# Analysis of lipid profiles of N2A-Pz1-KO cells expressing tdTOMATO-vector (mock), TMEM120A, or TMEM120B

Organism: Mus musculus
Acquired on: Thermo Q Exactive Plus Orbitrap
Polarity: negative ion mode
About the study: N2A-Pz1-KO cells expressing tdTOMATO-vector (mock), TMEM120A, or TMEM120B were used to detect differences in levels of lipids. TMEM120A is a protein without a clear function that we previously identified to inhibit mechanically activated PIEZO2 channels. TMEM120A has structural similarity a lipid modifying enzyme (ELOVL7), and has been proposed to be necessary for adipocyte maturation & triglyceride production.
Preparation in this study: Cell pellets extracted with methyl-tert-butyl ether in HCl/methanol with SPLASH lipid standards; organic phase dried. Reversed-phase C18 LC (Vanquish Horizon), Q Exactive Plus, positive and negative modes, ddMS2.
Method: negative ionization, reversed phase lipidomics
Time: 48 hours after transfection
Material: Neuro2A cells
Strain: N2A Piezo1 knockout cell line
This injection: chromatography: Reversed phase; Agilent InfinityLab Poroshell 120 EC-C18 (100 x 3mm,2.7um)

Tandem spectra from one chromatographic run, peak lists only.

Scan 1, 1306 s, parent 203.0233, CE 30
M [5-25%] | 59.0137
Vs [60-100%] | 121.0296

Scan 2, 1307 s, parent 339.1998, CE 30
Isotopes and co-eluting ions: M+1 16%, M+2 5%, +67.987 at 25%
W [0-5%] | 306.3183 292.7462 279.2289 257.2393 223.2243 212.1405 183.0120 118.9628 116.9729 97.0321 97.0258 92.9279
Vs [60-100%] | 339.2000

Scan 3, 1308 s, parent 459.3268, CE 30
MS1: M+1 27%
W [0-5%] | 97.0250 78.9395
M [5-25%] | 97.0310 51.0386
Vs [60-100%] | 459.3262

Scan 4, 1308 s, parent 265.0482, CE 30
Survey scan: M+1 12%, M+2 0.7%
M [5-25%] | 265.0487 96.9601
Vs [60-100%] | 121.0295

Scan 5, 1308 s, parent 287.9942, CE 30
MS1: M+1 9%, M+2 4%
W [0-5%] | 287.9938 73.0217 73.0179
M [5-25%] | 227.9729 206.0076 203.9731 158.9389 61.9883
Vs [60-100%] | 59.0137

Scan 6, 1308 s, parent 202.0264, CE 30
W [0-5%] | 121.0299 97.0319 82.9599
M [5-25%] | 202.0272 160.0171 159.8937 158.0374 119.9472 61.9883 60.0172
Vs [60-100%] | 59.0137

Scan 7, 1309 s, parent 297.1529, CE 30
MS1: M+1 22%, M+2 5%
W [0-5%] | 186.7748 121.0292 97.0319 66.9568
M [5-25%] | 183.0121
Vs [60-100%] | 297.1529

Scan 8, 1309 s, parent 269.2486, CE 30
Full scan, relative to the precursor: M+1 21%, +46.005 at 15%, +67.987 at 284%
W [0-5%] | 234.9539 187.0109 145.0588 115.9890 97.0309 61.9882
M [5-25%] | 59.0140
Vs [60-100%] | 269.2492

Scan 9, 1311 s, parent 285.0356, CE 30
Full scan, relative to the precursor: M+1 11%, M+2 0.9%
M [5-25%] | 141.0171 59.0137
S [25-60%] | 203.0337
Vs [60-100%] | 121.0295

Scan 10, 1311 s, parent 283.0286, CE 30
S [25-60%] | 59.0138
Vs [60-100%] | 201.0257

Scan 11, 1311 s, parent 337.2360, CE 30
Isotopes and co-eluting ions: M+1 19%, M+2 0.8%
W [0-5%] | 72.0222 72.0179
M [5-25%] | 337.2368 59.0137
Vs [60-100%] | 255.2330

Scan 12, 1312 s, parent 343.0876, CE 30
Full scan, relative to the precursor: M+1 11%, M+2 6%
W [0-5%] | 283.2657 261.0678 241.0194 201.0255 199.0453 116.9724
M [5-25%] | 241.0561 178.9892 121.0294 97.0308
Vs [60-100%] | 59.0137

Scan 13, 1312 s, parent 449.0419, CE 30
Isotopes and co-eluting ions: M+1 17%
M [5-25%] | 429.1447 295.7441 195.8364 101.1226 97.0311 94.0780 60.0337 59.0137
S [25-60%] | 141.0171
Vs [60-100%] | 203.0334 121.0296

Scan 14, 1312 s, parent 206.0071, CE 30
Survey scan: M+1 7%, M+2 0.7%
Vs [60-100%] | 61.9883

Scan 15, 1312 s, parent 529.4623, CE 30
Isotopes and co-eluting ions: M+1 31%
M [5-25%] | 365.2677 256.9154 223.9130 141.0170 121.0295 92.0481 61.9878 59.0138
S [25-60%] | 283.2638 97.0303
Vs [60-100%] | 529.4628

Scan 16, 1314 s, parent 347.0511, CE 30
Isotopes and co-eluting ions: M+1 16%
W [0-5%] | 238.9949 198.2215 61.9882
M [5-25%] | 265.0487 203.0333
S [25-60%] | 265.1475
Vs [60-100%] | 121.0296

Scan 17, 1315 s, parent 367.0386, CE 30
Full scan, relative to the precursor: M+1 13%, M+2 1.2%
W [0-5%] | 97.0315
M [5-25%] | 141.0172 59.0138
S [25-60%] | 203.0330
Vs [60-100%] | 121.0295

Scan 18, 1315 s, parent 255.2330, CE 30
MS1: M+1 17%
W [0-5%] | 73.0104
Vs [60-100%] | 255.2330

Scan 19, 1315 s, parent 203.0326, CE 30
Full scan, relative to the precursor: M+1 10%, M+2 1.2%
M [5-25%] | 59.0138
Vs [60-100%] | 121.0296

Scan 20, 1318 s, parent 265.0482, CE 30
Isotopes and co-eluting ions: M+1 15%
W [0-5%] | 265.0487 72.0379
M [5-25%] | 96.9601
Vs [60-100%] | 121.0295

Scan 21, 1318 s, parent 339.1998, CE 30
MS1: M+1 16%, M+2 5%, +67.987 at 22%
W [0-5%] | 336.1552 257.2394 183.0125 116.9724 97.0286 73.0084
M [5-25%] | 92.9280
Vs [60-100%] | 339.1998

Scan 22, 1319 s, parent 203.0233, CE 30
M [5-25%] | 59.0137
Vs [60-100%] | 121.0296

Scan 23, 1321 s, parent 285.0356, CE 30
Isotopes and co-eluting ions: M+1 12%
W [0-5%] | 97.0314
M [5-25%] | 141.0170 59.0137
S [25-60%] | 203.0335
Vs [60-100%] | 121.0295

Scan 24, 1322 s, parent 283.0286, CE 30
M [5-25%] | 118.9697
S [25-60%] | 59.0137
Vs [60-100%] | 201.0256

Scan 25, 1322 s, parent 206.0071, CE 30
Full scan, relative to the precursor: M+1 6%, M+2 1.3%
W [0-5%] | 121.0294
Vs [60-100%] | 61.9883

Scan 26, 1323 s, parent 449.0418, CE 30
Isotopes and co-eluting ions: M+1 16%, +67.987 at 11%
W [0-5%] | 395.7918 351.3321 135.9817 132.8267 114.1360 74.0859
M [5-25%] | 97.0317 59.0137
S [25-60%] | 141.0170
Vs [60-100%] | 203.0333 121.0295

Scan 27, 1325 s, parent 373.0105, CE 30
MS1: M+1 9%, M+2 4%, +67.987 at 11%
W [0-5%] | 344.7088 196.0054 170.8238 160.0533 143.0027 95.0684
M [5-25%] | 290.9531 209.0038 174.9346 97.0311 61.9883
S [25-60%] | 59.0137
Vs [60-100%] | 141.0169 127.0014

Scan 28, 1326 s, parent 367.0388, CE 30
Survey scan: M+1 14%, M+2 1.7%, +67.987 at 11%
W [0-5%] | 97.0281
M [5-25%] | 141.0169 59.0139
S [25-60%] | 203.0337
Vs [60-100%] | 121.0295

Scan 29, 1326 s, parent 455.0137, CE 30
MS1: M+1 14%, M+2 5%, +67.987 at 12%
M [5-25%] | 311.1713 233.2422 209.0055 97.0295 61.9884
S [25-60%] | 59.0137
Vs [60-100%] | 141.0170 127.0014

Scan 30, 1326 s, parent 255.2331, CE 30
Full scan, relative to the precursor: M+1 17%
W [0-5%] | 255.2888 255.1779
Vs [60-100%] | 255.2331

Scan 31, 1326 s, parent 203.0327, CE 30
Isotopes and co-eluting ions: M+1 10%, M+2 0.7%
M [5-25%] | 59.0137
Vs [60-100%] | 121.0295

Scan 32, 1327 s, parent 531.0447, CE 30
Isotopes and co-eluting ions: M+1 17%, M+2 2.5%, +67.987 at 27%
M [5-25%] | 502.5470 398.1076 179.8173 97.0350 59.0138
S [25-60%] | 141.0170 97.0293
Vs [60-100%] | 203.0333 121.0297

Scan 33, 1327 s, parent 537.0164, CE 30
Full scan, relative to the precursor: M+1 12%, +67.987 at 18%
M [5-25%] | 467.4871 420.6711 305.0244 291.0063 223.0201 209.0038 174.1184 97.0313
S [25-60%] | 59.0136
Vs [60-100%] | 141.0169 127.0014

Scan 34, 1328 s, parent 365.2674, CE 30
W [0-5%] | 361.8335 283.0279 255.2329 174.0188 157.0359 141.0167 116.8843
M [5-25%] | 365.2687 283.2952 97.0294 71.9290
S [25-60%] | 118.9695 59.0137
Vs [60-100%] | 283.2642 201.0257

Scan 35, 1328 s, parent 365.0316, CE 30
W [0-5%] | 326.2921 213.0139 157.0353
M [5-25%] | 283.0293 200.9446 141.0173 97.0288
S [25-60%] | 118.9695 59.0137
Vs [60-100%] | 283.2642 201.0257

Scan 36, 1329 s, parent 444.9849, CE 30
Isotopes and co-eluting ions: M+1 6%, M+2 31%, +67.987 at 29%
W [0-5%] | 388.3262 336.0251 108.1477
M [5-25%] | 280.9786 198.9754 141.0168 97.0312 59.0137
Vs [60-100%] | 116.9725

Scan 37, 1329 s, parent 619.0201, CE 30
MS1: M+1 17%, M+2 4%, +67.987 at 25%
M [5-25%] | 402.0624 341.9932 305.0229 301.9529 291.0081 290.7623 209.0036 97.0315 74.9854 59.0137
Vs [60-100%] | 141.0171 127.0015

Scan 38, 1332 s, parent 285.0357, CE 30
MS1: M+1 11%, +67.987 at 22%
W [0-5%] | 97.0328
M [5-25%] | 141.0168 59.0137
S [25-60%] | 203.0345
Vs [60-100%] | 121.0296

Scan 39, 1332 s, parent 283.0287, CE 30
W [0-5%] | 157.0356 97.0316
M [5-25%] | 200.9447 118.9696
S [25-60%] | 59.0137
Vs [60-100%] | 201.0257

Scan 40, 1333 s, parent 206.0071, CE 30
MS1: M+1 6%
W [0-5%] | 124.0074
Vs [60-100%] | 61.9883

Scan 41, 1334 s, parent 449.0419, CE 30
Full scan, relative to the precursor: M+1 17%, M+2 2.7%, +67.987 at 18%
W [0-5%] | 433.7833 376.3503 297.0023 296.3471 285.7945 285.0288 209.8205 164.9531 105.9099 55.9810
M [5-25%] | 217.0031 97.0308 59.0138
S [25-60%] | 141.0170
Vs [60-100%] | 203.0336 121.0295

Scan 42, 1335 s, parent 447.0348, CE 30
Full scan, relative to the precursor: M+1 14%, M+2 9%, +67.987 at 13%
W [0-5%] | 200.9977 192.7701 169.9336 135.9701 97.0303
M [5-25%] | 283.0285 282.9489 200.9453 141.0169 118.9696 59.0137
Vs [60-100%] | 201.0257

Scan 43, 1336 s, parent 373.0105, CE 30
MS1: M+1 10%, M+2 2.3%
W [0-5%] | 223.0210 97.0320
M [5-25%] | 209.0053
S [25-60%] | 59.0137
Vs [60-100%] | 141.0170 127.0013

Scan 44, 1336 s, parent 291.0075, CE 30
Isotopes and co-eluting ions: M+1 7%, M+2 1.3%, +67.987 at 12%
M [5-25%] | 97.0278
S [25-60%] | 141.0170 59.0137
Vs [60-100%] | 127.0013

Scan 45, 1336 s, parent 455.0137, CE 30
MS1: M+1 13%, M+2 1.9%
W [0-5%] | 305.0252 291.0091 288.3359 97.0323 97.0271
M [5-25%] | 223.0204 209.0047 71.9220
S [25-60%] | 59.0137
Vs [60-100%] | 141.0170 127.0013

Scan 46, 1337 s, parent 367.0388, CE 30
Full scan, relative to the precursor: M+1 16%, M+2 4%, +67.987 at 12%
W [0-5%] | 87.0071 69.9924
M [5-25%] | 202.9887 141.0172 97.0329 59.0138
S [25-60%] | 203.0327
Vs [60-100%] | 121.0295

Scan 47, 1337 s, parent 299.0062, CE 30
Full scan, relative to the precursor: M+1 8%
W [0-5%] | 200.9456
M [5-25%] | 174.9927
S [25-60%] | 59.0137
Vs [60-100%] | 217.0033

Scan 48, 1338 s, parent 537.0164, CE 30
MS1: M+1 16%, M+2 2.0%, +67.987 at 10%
M [5-25%] | 317.7971 134.8245 128.0651
S [25-60%] | 59.0136
Vs [60-100%] | 141.0172 127.0011 97.0298

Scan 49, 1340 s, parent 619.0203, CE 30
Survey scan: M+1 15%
S [25-60%] | 477.3848 334.9606 297.1590 171.9560 99.9417 93.9997 62.8846
Vs [60-100%] | 313.1344 308.7717 184.1956 141.0171 127.0014 97.0307

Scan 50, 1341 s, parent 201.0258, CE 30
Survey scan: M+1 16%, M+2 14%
W [0-5%] | 159.0150
M [5-25%] | 201.0256 157.0357
Vs [60-100%] | 59.0137

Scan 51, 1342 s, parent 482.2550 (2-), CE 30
M [5-25%] | 661.2704 567.5856 339.1403 304.2342 229.2055 223.0014 206.0103 196.0740 124.2554 108.9045 97.0323 97.0263 80.0296 72.8070 72.8050 68.7534
S [25-60%] | 152.9961 72.8166 72.8126
Vs [60-100%] | 303.2327 283.2639 241.0124 96.9697 78.9590
